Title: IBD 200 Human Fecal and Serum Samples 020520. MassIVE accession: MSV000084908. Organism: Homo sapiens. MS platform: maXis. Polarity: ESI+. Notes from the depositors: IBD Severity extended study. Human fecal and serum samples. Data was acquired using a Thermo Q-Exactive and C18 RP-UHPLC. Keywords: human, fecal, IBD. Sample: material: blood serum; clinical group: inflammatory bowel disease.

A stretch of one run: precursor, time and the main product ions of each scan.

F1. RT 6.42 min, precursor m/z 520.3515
184.0707|100
104.1051|32
313.2732|15
146.9804|15
459.2430|14
105.1104|8
520.3464|7
130.9994|5
124.9994|5
480.8504|5
98.9781|4

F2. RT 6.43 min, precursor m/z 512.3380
469.2613|100
510.3203|93
510.3701|78
487.2689|74
490.2932|68

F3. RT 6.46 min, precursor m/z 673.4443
104.1055|100
580.2925|48
518.3209|42
515.3163|20
515.8131|18
519.3263|13
534.2910|11
581.2913|10
482.7324|10
459.2482|9
582.2957|8
534.7756|7
177.1116|6
670.9230|6
145.1235|6
184.0705|6
526.3020|6
86.0934|5
277.1566|5
670.4001|5
333.1471|5
105.1084|4

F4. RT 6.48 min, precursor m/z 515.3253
459.2482|100
104.1057|70
460.2511|14
478.3293|10
313.2735|8
485.7764|7
86.0952|6
146.9801|5
486.2779|5
105.1086|5
479.3328|2
478.2596|2

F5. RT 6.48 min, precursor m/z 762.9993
518.3215|100
104.1055|74
519.3238|22
184.0719|22
515.8143|22
515.3131|21
759.6330|10
760.6553|9
496.3448|6
459.2469|5

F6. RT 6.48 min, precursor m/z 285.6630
184.0709|100
112.9897|56
104.1063|39
136.9290|31
180.9574|28
162.9434|27
192.9549|19
124.9991|15
130.9988|15
118.9205|15
166.0633|9
167.0395|9
185.0747|8
86.0951|7
210.9658|7
236.9851|6
154.9387|6
139.0319|5
160.9909|5
228.9754|5
208.0040|5
56.9644|5

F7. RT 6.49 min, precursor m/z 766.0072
518.3206|100
104.1057|44
763.4830|31
519.3209|19
762.9736|16
763.9767|15
459.2473|12
515.3114|7
534.2834|7
496.3300|6
444.0329|6
515.8087|5
559.1576|5
764.5026|5
516.3390|5
615.0876|5
738.1893|5

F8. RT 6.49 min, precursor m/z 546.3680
184.0720|100
104.1058|34
86.0954|8
124.9987|6
185.0747|6
528.3442|4
258.1077|2

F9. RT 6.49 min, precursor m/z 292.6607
184.0717|100
104.1059|59
112.9894|24
180.9572|18
162.9455|18
210.9689|15
125.0006|15
192.9549|12
93.0689|10
86.0954|9
163.0104|9
198.9631|8
240.0968|8
136.9317|8
105.0685|8
118.9200|7
165.0293|7
154.9359|6
139.0298|6
107.0851|6
121.0983|6
256.1339|6

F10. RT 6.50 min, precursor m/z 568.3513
509.2647|100
104.1053|61
184.0717|31
510.2663|27
146.9793|17
86.0946|11
105.1095|4
511.2683|4
465.2441|4
385.2746|4
449.1932|3
363.2873|3
481.2128|3

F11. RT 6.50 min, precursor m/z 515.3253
459.2470|100
104.1057|52
460.2507|14
86.0947|6
146.9810|6
313.2781|5
499.3336|3
512.2971|3
105.1092|3
478.3289|3
184.0709|2

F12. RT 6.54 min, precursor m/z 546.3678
184.0712|100
104.1050|34
146.9794|32
339.2898|30
485.2613|20
185.0756|10
124.9997|8
86.0942|8
486.2640|7
544.3325|6
528.3477|4
340.2924|4
166.0619|3
109.1009|2
363.2826|2
361.2711|2
258.1086|2
135.1117|2
82.0715|2
95.0847|2
